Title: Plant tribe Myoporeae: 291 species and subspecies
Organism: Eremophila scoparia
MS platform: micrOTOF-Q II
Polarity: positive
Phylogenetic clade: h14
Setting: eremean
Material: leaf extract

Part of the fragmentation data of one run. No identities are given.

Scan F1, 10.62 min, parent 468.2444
313.1807 (1.00)
433.2276 (0.82)
373.1997 (0.73)
415.2089 (0.69)
255.1060 (0.52)
95.0850 (0.46)
355.1957 (0.40)
314.1831 (0.24)
256.1042 (0.22)
269.1925 (0.21)
357.1336 (0.20)
257.1174 (0.18)
416.2138 (0.17)
293.1473 (0.16)
356.1911 (0.16)
434.2204 (0.15)
297.1126 (0.15)
295.1649 (0.13)
311.1664 (0.11)
358.1300 (0.11)
315.1144 (0.11)
374.2298 (0.11)

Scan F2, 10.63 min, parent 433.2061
255.1020 (1.00)
313.1799 (0.59)
357.1359 (0.49)
256.1054 (0.47)
355.1867 (0.43)
373.2014 (0.37)
269.1889 (0.27)
297.1436 (0.26)
358.1384 (0.21)
295.1729 (0.17)
415.2085 (0.15)
315.1149 (0.14)
237.0931 (0.14)
257.1129 (0.14)
211.1110 (0.13)
374.2021 (0.12)
298.1277 (0.12)
314.1835 (0.12)
375.1873 (0.11)
311.1741 (0.10)
271.1354 (0.10)
315.1671 (0.09)

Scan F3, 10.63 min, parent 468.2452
313.1806 (1.00)
433.2273 (0.91)
355.1861 (0.78)
255.0951 (0.65)
415.2145 (0.64)
373.2041 (0.58)
416.2090 (0.34)
314.1851 (0.33)
434.2207 (0.26)
357.1293 (0.25)
269.1913 (0.24)
255.1310 (0.24)
374.2034 (0.23)
295.1652 (0.23)
95.0855 (0.22)
311.1950 (0.20)
256.1021 (0.19)
215.0797 (0.19)
312.1652 (0.18)
391.2099 (0.16)
203.0725 (0.14)
211.1124 (0.13)

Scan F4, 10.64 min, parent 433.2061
255.1019 (1.00)
313.1789 (0.82)
355.1898 (0.47)
373.2018 (0.45)
256.1054 (0.44)
357.1590 (0.42)
297.1469 (0.35)
269.1885 (0.29)
358.1384 (0.21)
375.1795 (0.21)
356.1912 (0.17)
295.1720 (0.17)
315.1513 (0.16)
314.1846 (0.16)
211.1086 (0.15)
298.1090 (0.14)
311.1594 (0.13)
271.1321 (0.13)
417.1911 (0.12)
415.2101 (0.11)
374.2012 (0.10)
237.0912 (0.10)

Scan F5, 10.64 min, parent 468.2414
433.2230 (1.00)
313.1827 (0.87)
373.1998 (0.62)
415.2114 (0.57)
355.1845 (0.38)
255.1006 (0.37)
95.0853 (0.34)
314.1836 (0.29)
357.1297 (0.24)
434.2345 (0.23)
295.1708 (0.21)
358.1482 (0.20)
269.1835 (0.19)
331.1826 (0.18)
256.1083 (0.18)
416.2398 (0.18)
374.2042 (0.17)
356.1929 (0.15)
391.2138 (0.13)
203.0740 (0.11)
315.1165 (0.11)
435.2198 (0.09)

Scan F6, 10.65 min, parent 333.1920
159.0823 (1.00)
187.0777 (0.51)
157.0638 (0.43)
171.0809 (0.41)
185.0965 (0.36)
199.1123 (0.35)
213.0928 (0.29)
213.1211 (0.28)
145.0633 (0.27)
227.1130 (0.25)
109.1003 (0.23)
161.0937 (0.19)
331.0828 (0.17)
173.0945 (0.17)
199.0748 (0.16)
201.1238 (0.16)
269.1916 (0.15)
173.0624 (0.15)
241.1251 (0.14)
184.0932 (0.13)
188.0754 (0.13)
185.0573 (0.13)

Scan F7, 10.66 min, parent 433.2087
255.1017 (1.00)
256.1078 (0.48)
357.1329 (0.30)
358.1345 (0.25)
297.1146 (0.23)
313.1798 (0.23)
355.1894 (0.21)
237.0893 (0.19)
373.2037 (0.15)
298.1186 (0.14)
311.1619 (0.13)
211.1097 (0.12)
315.1279 (0.12)
293.1507 (0.12)
375.1702 (0.10)
269.1860 (0.10)
257.1107 (0.08)
238.0973 (0.08)
359.1352 (0.07)
417.1911 (0.06)
295.1660 (0.06)
271.1405 (0.06)

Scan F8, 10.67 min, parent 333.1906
159.0809 (1.00)
171.0805 (0.49)
185.0951 (0.41)
187.0762 (0.40)
157.0654 (0.30)
199.1115 (0.30)
145.0651 (0.28)
213.0938 (0.25)
213.1268 (0.22)
69.0692 (0.20)
269.1849 (0.18)
160.0811 (0.18)
199.0760 (0.16)
109.1038 (0.15)
241.1224 (0.15)
131.0847 (0.14)
227.1079 (0.14)
161.0555 (0.13)
189.0955 (0.12)
297.1868 (0.12)
188.0801 (0.11)
175.0731 (0.11)

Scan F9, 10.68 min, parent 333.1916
159.0812 (1.00)
185.0950 (0.42)
171.0814 (0.34)
187.0761 (0.33)
199.1104 (0.26)
157.0641 (0.25)
145.0647 (0.22)
213.1251 (0.21)
173.0604 (0.16)
213.0914 (0.15)
227.1094 (0.15)
187.1130 (0.13)
69.0703 (0.13)
109.1017 (0.12)
189.0887 (0.10)
173.0957 (0.10)
175.0736 (0.10)
201.0904 (0.10)
269.1968 (0.10)
297.1794 (0.09)
161.0961 (0.09)
172.0857 (0.08)

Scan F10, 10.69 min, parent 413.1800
293.1533 (1.00)
211.1129 (0.24)
294.1562 (0.17)
251.1064 (0.13)
265.1606 (0.11)
311.1620 (0.10)
353.1709 (0.09)
354.1908 (0.08)
223.1105 (0.07)
275.1524 (0.05)
237.0888 (0.05)
83.0472 (0.05)
293.2423 (0.04)
278.1385 (0.04)

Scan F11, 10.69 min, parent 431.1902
255.1019 (1.00)
357.1328 (0.37)
297.1123 (0.18)
256.1040 (0.16)
237.0905 (0.15)
293.1519 (0.11)
358.1359 (0.11)
315.1206 (0.09)
211.1120 (0.09)
311.1658 (0.07)
298.1173 (0.04)

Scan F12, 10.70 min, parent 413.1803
293.1531 (1.00)
211.1120 (0.30)
251.1050 (0.28)
294.1573 (0.23)
353.1738 (0.20)
311.1660 (0.16)
265.1568 (0.16)
209.0967 (0.10)
237.0868 (0.08)
83.0505 (0.08)
237.1258 (0.08)
275.1423 (0.06)
371.1833 (0.06)
238.1010 (0.05)
354.1697 (0.05)
252.1163 (0.05)
278.1305 (0.05)
212.1188 (0.04)

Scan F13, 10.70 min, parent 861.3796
431.2084 (1.00)
413.1952 (0.51)
432.2114 (0.29)
375.1434 (0.23)
357.1335 (0.22)
315.1222 (0.16)
414.1982 (0.14)
371.1835 (0.08)
358.1364 (0.07)
311.1607 (0.06)
353.1759 (0.05)
255.0988 (0.04)
376.1553 (0.04)

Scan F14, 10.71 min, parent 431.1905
255.1015 (1.00)
357.1335 (0.39)
297.1117 (0.19)
256.1048 (0.17)
237.0908 (0.14)
315.1241 (0.10)
358.1355 (0.10)
293.1535 (0.10)
311.1644 (0.10)
211.1124 (0.08)
209.0952 (0.04)
298.1147 (0.04)
213.0524 (0.04)

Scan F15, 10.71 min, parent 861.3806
431.2084 (1.00)
413.1967 (0.47)
357.1332 (0.27)
432.2102 (0.26)
375.1445 (0.23)
315.1221 (0.14)
414.1999 (0.11)
371.1866 (0.09)
358.1364 (0.07)
311.1635 (0.06)
353.1747 (0.05)
376.1480 (0.05)

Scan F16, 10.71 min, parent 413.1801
293.1530 (1.00)
211.1118 (0.22)
294.1554 (0.21)
251.1079 (0.17)
265.1600 (0.12)
311.1650 (0.12)
237.0919 (0.11)
353.1741 (0.10)
83.0471 (0.07)
223.1123 (0.06)
275.1367 (0.06)
239.1045 (0.05)
212.1141 (0.05)
354.1722 (0.05)
252.1118 (0.04)

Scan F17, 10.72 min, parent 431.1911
255.1014 (1.00)
357.1324 (0.39)
297.1133 (0.19)
256.1049 (0.15)
237.0912 (0.12)
315.1220 (0.11)
311.1632 (0.09)
293.1537 (0.09)
211.1119 (0.09)
358.1343 (0.08)
213.0548 (0.04)

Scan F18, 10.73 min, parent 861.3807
431.2064 (1.00)
413.1947 (0.38)
432.2107 (0.22)
357.1340 (0.21)
375.1452 (0.17)
315.1231 (0.12)
414.1987 (0.10)
371.1870 (0.07)
311.1656 (0.05)
376.1438 (0.04)

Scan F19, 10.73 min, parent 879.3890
431.2064 (1.00)
357.1335 (0.60)
375.1447 (0.43)
413.1946 (0.39)
315.1216 (0.36)
432.2094 (0.27)
311.1655 (0.24)
371.1853 (0.12)
358.1357 (0.12)
414.2038 (0.11)
255.0999 (0.09)
376.1507 (0.07)
316.1250 (0.06)
433.2236 (0.05)
312.1630 (0.05)
353.1768 (0.05)
297.1051 (0.05)
95.0845 (0.04)

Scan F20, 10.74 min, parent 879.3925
431.2076 (1.00)
357.1333 (0.56)
375.1443 (0.49)
413.1957 (0.48)
315.1222 (0.33)
432.2099 (0.27)
311.1629 (0.26)
414.2024 (0.13)
371.1874 (0.11)
255.1030 (0.11)
358.1345 (0.10)
376.1523 (0.10)
95.0856 (0.07)
372.1867 (0.07)
312.1667 (0.07)
433.2151 (0.06)
353.1689 (0.05)

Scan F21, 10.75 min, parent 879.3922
431.2071 (1.00)
357.1323 (0.65)
413.1948 (0.49)
375.1434 (0.47)
315.1222 (0.33)
432.2114 (0.31)
311.1653 (0.28)
358.1369 (0.17)
255.1016 (0.16)
371.1806 (0.14)
414.1997 (0.12)
376.1445 (0.09)
433.2202 (0.09)
95.0836 (0.08)
312.1644 (0.07)
449.2145 (0.05)
353.1778 (0.05)
415.2057 (0.04)

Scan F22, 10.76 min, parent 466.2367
255.1013 (1.00)
95.0857 (0.66)
357.1330 (0.58)
311.1653 (0.33)
315.1250 (0.28)
203.0701 (0.21)
256.1040 (0.21)
293.1520 (0.20)
358.1404 (0.18)
297.1130 (0.13)
121.1008 (0.09)
96.0883 (0.08)
413.1913 (0.08)
229.0893 (0.08)
211.1126 (0.08)
316.1269 (0.07)
289.1082 (0.07)
312.1698 (0.07)
375.1442 (0.06)
67.0547 (0.05)
237.0933 (0.05)
241.0869 (0.05)

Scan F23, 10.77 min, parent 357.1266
237.0905 (1.00)
297.1131 (0.25)
238.0969 (0.17)
209.1154 (0.09)
299.1422 (0.05)
166.0764 (0.05)

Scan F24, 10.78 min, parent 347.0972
197.0435 (1.00)
177.0555 (0.16)
198.0498 (0.10)
182.0232 (0.09)
145.0254 (0.06)
329.1610 (0.06)
191.0780 (0.06)
203.0682 (0.06)
67.0524 (0.05)
271.1285 (0.05)
109.1027 (0.05)
215.1549 (0.04)
183.1242 (0.04)
185.0920 (0.04)

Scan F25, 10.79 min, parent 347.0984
197.0460 (1.00)
177.0522 (0.20)
145.0266 (0.16)
198.0519 (0.12)
215.0886 (0.08)
182.0270 (0.08)
187.0728 (0.08)
227.1279 (0.07)
199.1032 (0.06)
231.0981 (0.06)
109.1030 (0.06)
241.1210 (0.06)
136.0109 (0.06)
199.1421 (0.05)

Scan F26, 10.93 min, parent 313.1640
282.0528 (1.00)
300.0629 (0.54)
254.0573 (0.44)
283.0561 (0.07)

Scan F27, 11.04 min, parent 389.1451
311.1273 (1.00)
269.1166 (0.97)
251.1081 (0.44)
371.1489 (0.32)
312.1276 (0.23)
225.1262 (0.22)
270.1195 (0.17)
329.1504 (0.17)
223.1098 (0.16)
313.1823 (0.15)
243.0972 (0.14)
372.1630 (0.14)
169.0801 (0.12)
241.0860 (0.12)
227.0977 (0.11)
197.0881 (0.10)
287.1284 (0.10)
213.1073 (0.10)
213.0543 (0.09)
252.1051 (0.09)
183.0825 (0.08)
157.0621 (0.08)

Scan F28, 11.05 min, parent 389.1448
311.1291 (1.00)
269.1187 (0.55)
251.1076 (0.48)
371.1500 (0.40)
312.1334 (0.19)
225.1267 (0.15)
329.1382 (0.14)
223.1158 (0.11)
270.1298 (0.11)
372.1570 (0.11)
195.1133 (0.08)
243.1073 (0.08)
252.1100 (0.08)
197.1004 (0.07)
227.0711 (0.07)
183.0825 (0.07)
287.1244 (0.05)
313.1760 (0.05)
185.0971 (0.05)
157.0655 (0.05)
213.0584 (0.04)
181.0608 (0.04)

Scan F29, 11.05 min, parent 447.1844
269.1188 (1.00)
243.1058 (0.58)
299.1291 (0.56)
257.1184 (0.52)
309.1481 (0.51)
270.1216 (0.37)
225.1309 (0.36)
265.1552 (0.36)
227.1038 (0.35)
369.1650 (0.33)
327.1583 (0.32)
203.0698 (0.28)
291.1355 (0.28)
251.1034 (0.26)
241.0852 (0.24)
185.0941 (0.23)
267.1312 (0.22)
213.1215 (0.19)
159.0831 (0.17)
241.1242 (0.17)
227.0717 (0.17)
97.0618 (0.16)

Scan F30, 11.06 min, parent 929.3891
269.1184 (1.00)
257.1185 (0.25)
299.1272 (0.25)
309.1495 (0.21)
357.1300 (0.19)
329.1360 (0.19)
447.1959 (0.17)
387.1814 (0.16)
270.1256 (0.13)
429.1873 (0.12)
327.1588 (0.12)
311.1537 (0.12)
369.1718 (0.12)
225.1313 (0.12)
431.2034 (0.11)
243.1059 (0.11)
287.1232 (0.11)
330.1409 (0.09)
447.2434 (0.08)
359.1427 (0.08)
482.2267 (0.08)
227.1065 (0.07)

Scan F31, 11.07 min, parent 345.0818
312.0639 (1.00)
330.0734 (0.79)
284.0658 (0.45)
313.0683 (0.23)
243.0989 (0.14)
331.0739 (0.14)
269.1185 (0.12)
315.0462 (0.08)
285.0777 (0.07)
287.1405 (0.06)
256.0634 (0.05)
301.0795 (0.05)
312.1955 (0.05)
297.1380 (0.04)

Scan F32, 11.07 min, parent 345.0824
312.0634 (1.00)
330.0760 (0.88)
284.0685 (0.36)
331.0770 (0.21)
313.0669 (0.21)
269.1163 (0.08)
243.0994 (0.06)

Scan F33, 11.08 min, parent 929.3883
269.1173 (1.00)
299.1247 (0.24)
329.1408 (0.24)
447.1994 (0.22)
257.1198 (0.21)
270.1210 (0.21)
309.1493 (0.20)
387.1772 (0.18)
482.2436 (0.18)
243.1045 (0.17)
369.1635 (0.17)
357.1284 (0.16)
371.1496 (0.15)
431.2086 (0.15)
327.1632 (0.15)
429.1958 (0.14)
375.1404 (0.13)
359.1553 (0.12)
466.2416 (0.10)
311.1422 (0.10)
81.0681 (0.09)
311.1687 (0.09)

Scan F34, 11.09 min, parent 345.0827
312.0631 (1.00)
330.0731 (0.95)
284.0677 (0.37)
331.0768 (0.17)
313.0678 (0.17)
285.0717 (0.07)
329.0633 (0.05)

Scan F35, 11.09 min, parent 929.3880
269.1187 (1.00)
257.1173 (0.35)
482.2361 (0.33)
369.1631 (0.24)
309.1454 (0.20)
299.1308 (0.19)
311.1678 (0.18)
431.2147 (0.18)
243.1052 (0.18)
429.1833 (0.17)
329.1392 (0.17)
270.1140 (0.17)
225.1276 (0.16)
359.1491 (0.16)
447.1945 (0.14)
357.1286 (0.14)
327.1620 (0.14)
387.1754 (0.14)
227.1060 (0.14)
371.1724 (0.13)
466.2369 (0.13)
375.1472 (0.12)

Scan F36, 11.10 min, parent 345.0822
330.0733 (1.00)
312.0630 (0.98)
284.0675 (0.35)
331.0754 (0.16)
313.0671 (0.16)
285.0709 (0.06)

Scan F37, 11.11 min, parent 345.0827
312.0639 (1.00)
330.0735 (1.00)
284.0679 (0.38)
313.0666 (0.17)
331.0769 (0.17)
285.0714 (0.06)

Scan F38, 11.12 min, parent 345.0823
330.0735 (1.00)
312.0625 (0.97)
284.0679 (0.37)
313.0673 (0.17)
331.0766 (0.16)
285.0715 (0.06)

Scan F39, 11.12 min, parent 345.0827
330.0739 (1.00)
312.0636 (0.98)
284.0681 (0.39)
331.0770 (0.18)
313.0681 (0.18)
285.0754 (0.07)

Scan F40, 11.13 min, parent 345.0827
330.0733 (1.00)
312.0630 (0.98)
284.0682 (0.38)
331.0771 (0.17)
313.0672 (0.15)
285.0712 (0.05)

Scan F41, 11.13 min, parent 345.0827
312.0634 (1.00)
330.0737 (0.97)
284.0682 (0.37)
331.0773 (0.16)
313.0673 (0.16)
285.0717 (0.06)

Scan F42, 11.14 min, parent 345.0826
330.0735 (1.00)
312.0629 (0.97)
284.0679 (0.40)
313.0666 (0.16)
331.0770 (0.16)
285.0707 (0.06)

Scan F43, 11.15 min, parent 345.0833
330.0738 (1.00)
312.0632 (0.98)
284.0685 (0.37)
331.0768 (0.18)
313.0665 (0.17)
285.0715 (0.06)

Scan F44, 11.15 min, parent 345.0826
312.0627 (1.00)
330.0736 (0.98)
284.0677 (0.40)
331.0769 (0.17)
313.0662 (0.16)
285.0715 (0.06)

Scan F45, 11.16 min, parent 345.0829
330.0736 (1.00)
312.0631 (0.98)
284.0682 (0.40)
331.0765 (0.17)
313.0673 (0.17)
285.0719 (0.06)

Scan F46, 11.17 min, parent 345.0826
330.0739 (1.00)
312.0636 (0.98)
284.0680 (0.40)
331.0775 (0.16)
313.0672 (0.16)
285.0715 (0.06)

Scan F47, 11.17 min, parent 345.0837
312.0630 (1.00)
330.0736 (0.99)
284.0681 (0.40)
313.0669 (0.16)
331.0771 (0.16)
285.0747 (0.06)
315.0498 (0.04)

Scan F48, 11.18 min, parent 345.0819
330.0738 (1.00)
312.0630 (0.99)
284.0680 (0.41)
313.0658 (0.16)
331.0772 (0.16)
285.0711 (0.06)

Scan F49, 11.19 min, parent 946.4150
482.2408 (1.00)
483.2440 (0.40)
431.2118 (0.16)
269.1105 (0.10)
431.2809 (0.07)
484.2297 (0.06)
369.1698 (0.05)
447.2012 (0.04)

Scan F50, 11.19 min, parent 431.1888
255.1036 (1.00)
357.1324 (0.53)
297.1147 (0.24)
237.0878 (0.23)
256.1070 (0.22)
315.1316 (0.19)
311.1682 (0.16)
375.1476 (0.07)
251.1056 (0.06)
257.1246 (0.06)
211.1180 (0.06)
298.1088 (0.06)
209.0982 (0.06)
235.1276 (0.06)
358.1293 (0.05)
265.2307 (0.05)
241.0795 (0.05)
201.0611 (0.05)
213.0853 (0.05)
311.1284 (0.05)
95.0839 (0.05)
183.0755 (0.05)

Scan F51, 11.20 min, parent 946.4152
482.2387 (1.00)
483.2411 (0.28)
431.2072 (0.12)
269.1174 (0.07)
375.1526 (0.06)
357.1278 (0.04)
484.2522 (0.04)

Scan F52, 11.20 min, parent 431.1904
255.1020 (1.00)
357.1348 (0.44)
297.1100 (0.31)
256.1084 (0.22)
315.1188 (0.16)
237.0940 (0.11)
211.1124 (0.11)
241.0819 (0.09)
358.1375 (0.09)
293.1558 (0.09)
311.1617 (0.08)
213.0616 (0.06)
227.0739 (0.05)
213.0968 (0.05)
201.0844 (0.04)

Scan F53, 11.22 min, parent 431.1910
255.1026 (1.00)
357.1384 (0.26)
297.1141 (0.26)
311.1648 (0.24)
256.1040 (0.17)
237.0934 (0.13)
293.1541 (0.12)
211.1134 (0.09)
315.1309 (0.09)
298.1208 (0.07)
375.1465 (0.07)
358.1368 (0.06)
209.0922 (0.06)
213.0531 (0.05)
265.1510 (0.04)

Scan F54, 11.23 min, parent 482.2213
255.1024 (1.00)
95.0854 (0.78)
357.1348 (0.72)
311.1618 (0.31)
315.1236 (0.24)
358.1349 (0.18)
269.1186 (0.18)
203.0744 (0.17)
297.1107 (0.17)
256.1062 (0.16)
293.1548 (0.15)
211.1143 (0.11)
229.0859 (0.11)
159.0800 (0.10)
225.1211 (0.10)
243.1059 (0.09)
353.1681 (0.09)
121.1017 (0.08)
241.0894 (0.07)
237.0882 (0.07)
96.0898 (0.07)
183.0834 (0.07)

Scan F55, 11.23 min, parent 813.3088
269.1176 (1.00)
389.1591 (0.88)
329.1376 (0.57)
287.1294 (0.31)
407.1692 (0.28)
270.1225 (0.26)
390.1652 (0.19)
347.1422 (0.15)
407.2427 (0.14)
330.1451 (0.11)
408.1747 (0.10)
288.1342 (0.08)
271.1174 (0.07)
331.1730 (0.07)
371.1468 (0.05)
315.1307 (0.05)
391.1546 (0.05)
311.1242 (0.05)
348.1525 (0.04)
243.1021 (0.04)
391.2013 (0.04)

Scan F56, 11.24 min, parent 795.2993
269.1186 (1.00)
389.1645 (0.45)
329.1441 (0.40)
371.1537 (0.24)
270.1198 (0.17)
390.1624 (0.17)
287.1261 (0.13)
311.1310 (0.12)
330.1437 (0.11)
372.1508 (0.10)
407.1731 (0.09)
717.2878 (0.09)
777.2947 (0.08)
288.1302 (0.08)
251.1115 (0.08)
597.2581 (0.07)
657.2830 (0.07)
225.1358 (0.06)
537.2279 (0.06)
371.2669 (0.05)
241.1253 (0.05)
657.2381 (0.05)

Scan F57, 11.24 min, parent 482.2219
255.1024 (1.00)
95.0855 (0.66)
357.1360 (0.64)
311.1616 (0.41)
269.1149 (0.33)
203.0753 (0.29)
315.1255 (0.27)
358.1347 (0.19)
293.1509 (0.18)
256.1093 (0.17)
243.0975 (0.16)
225.1283 (0.14)
211.1116 (0.13)
257.1133 (0.13)
96.0882 (0.13)
289.1127 (0.12)
241.0862 (0.11)
229.0841 (0.11)
185.0967 (0.11)
297.1211 (0.10)
413.1977 (0.09)
353.1771 (0.08)

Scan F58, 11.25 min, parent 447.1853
269.1161 (1.00)
309.1492 (0.45)
243.1026 (0.43)
225.1261 (0.31)
251.1074 (0.29)
227.1078 (0.25)
203.0687 (0.24)
369.1710 (0.22)
270.1200 (0.20)
159.0814 (0.19)
241.0827 (0.18)
267.1362 (0.17)
327.1588 (0.17)
185.0952 (0.15)
387.1735 (0.15)
257.1153 (0.14)
197.0939 (0.14)
223.1108 (0.14)
329.1352 (0.13)
311.1298 (0.13)
299.1279 (0.12)
291.1383 (0.12)

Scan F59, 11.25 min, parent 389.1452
269.1188 (1.00)
311.1284 (0.75)
251.1113 (0.40)
225.1266 (0.37)
371.1493 (0.33)
270.1210 (0.26)
197.0978 (0.22)
241.1221 (0.21)
213.0518 (0.17)
223.1118 (0.15)
227.0678 (0.14)
312.1327 (0.13)
329.1418 (0.12)
183.0835 (0.12)
252.1061 (0.11)
229.0895 (0.11)
243.1035 (0.10)
213.1213 (0.10)
199.0403 (0.09)
227.1091 (0.09)
169.0678 (0.08)
195.1159 (0.08)

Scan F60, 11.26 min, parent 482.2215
255.1019 (1.00)
95.0862 (0.59)
357.1367 (0.57)
311.1657 (0.32)
315.1253 (0.25)
203.0721 (0.25)
269.1205 (0.21)
256.1107 (0.16)
358.1351 (0.14)
293.1515 (0.14)
241.0878 (0.12)
353.1726 (0.11)
297.1171 (0.10)
159.0819 (0.10)
243.1010 (0.09)
229.0867 (0.09)
251.1080 (0.09)
211.1174 (0.08)
312.1652 (0.08)
225.1251 (0.08)
270.1279 (0.07)
316.1194 (0.07)
